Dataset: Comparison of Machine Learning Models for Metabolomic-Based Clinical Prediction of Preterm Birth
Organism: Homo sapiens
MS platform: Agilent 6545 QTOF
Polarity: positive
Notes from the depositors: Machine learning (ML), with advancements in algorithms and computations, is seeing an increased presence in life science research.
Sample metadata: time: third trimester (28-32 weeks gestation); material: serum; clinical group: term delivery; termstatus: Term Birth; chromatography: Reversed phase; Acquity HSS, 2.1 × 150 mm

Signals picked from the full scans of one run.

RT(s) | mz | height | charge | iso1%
208 | 69.494 | 3.7e2 | - | -
209 | 394.232 | 3.2e2 | - | -
209 | 305.156 | 8.1e2 | - | -
209 | 219.110 | 6.5e2 | - | -
209 | 372.187 | 4.1e2 | - | -
210 | 183.099 | 9.1e2 | - | -
210 | 185.114 | 5.0e2 | - | -
211 | 281.112 | 8.0e2 | - | -
211 | 194.936 | 2.7e2 | - | -
211 | 231.908 | 2.4e2 | - | -
211 | 236.127 | 5.1e2 | - | -
211 | 217.097 | 6.6e2 | - | -
211 | 233.063 | 3.3e2 | - | -
213 | 197.127 | 4.0e2 | - | -
213 | 167.067 | 3.7e2 | - | -
214 | 86.517 | 3.9e2 | - | -
214 | 96.521 | 3.5e2 | - | -
214 | 271.114 | 3.2e2 | - | -
214 | 113.060 | 9.0e2 | - | -
214 | 210.044 | 3.2e2 | - | -
214 | 251.174 | 6.9e2 | - | -
215 | 209.128 | 5.1e2 | - | -
215 | 184.169 | 3.5e2 | - | -
215 | 69.494 | 2.9e2 | - | -
215 | 182.080 | 4.0e2 | - | -
216 | 245.099 | 3.8e2 | - | -
216 | 154.084 | 6.9e2 | - | -
217 | 239.088 | 4.5e2 | - | -
217 | 132.101 | 4.3e2 | - | -
218 | 199.093 | 9.7e2 | - | -
218 | 122.096 | 4.0e2 | - | -
218 | 194.934 | 2.7e2 | - | -
218 | 215.089 | 6.3e2 | - | -
219 | 97.035 | 4.9e2 | - | -
220 | 198.043 | 3.7e2 | - | -
220 | 171.099 | 5.0e2 | - | -
221 | 213.072 | 3.9e2 | - | -
221 | 173.030 | 2.7e2 | - | -
222 | 303.140 | 4.6e2 | - | -
222 | 88.509 | 3.9e2 | - | -
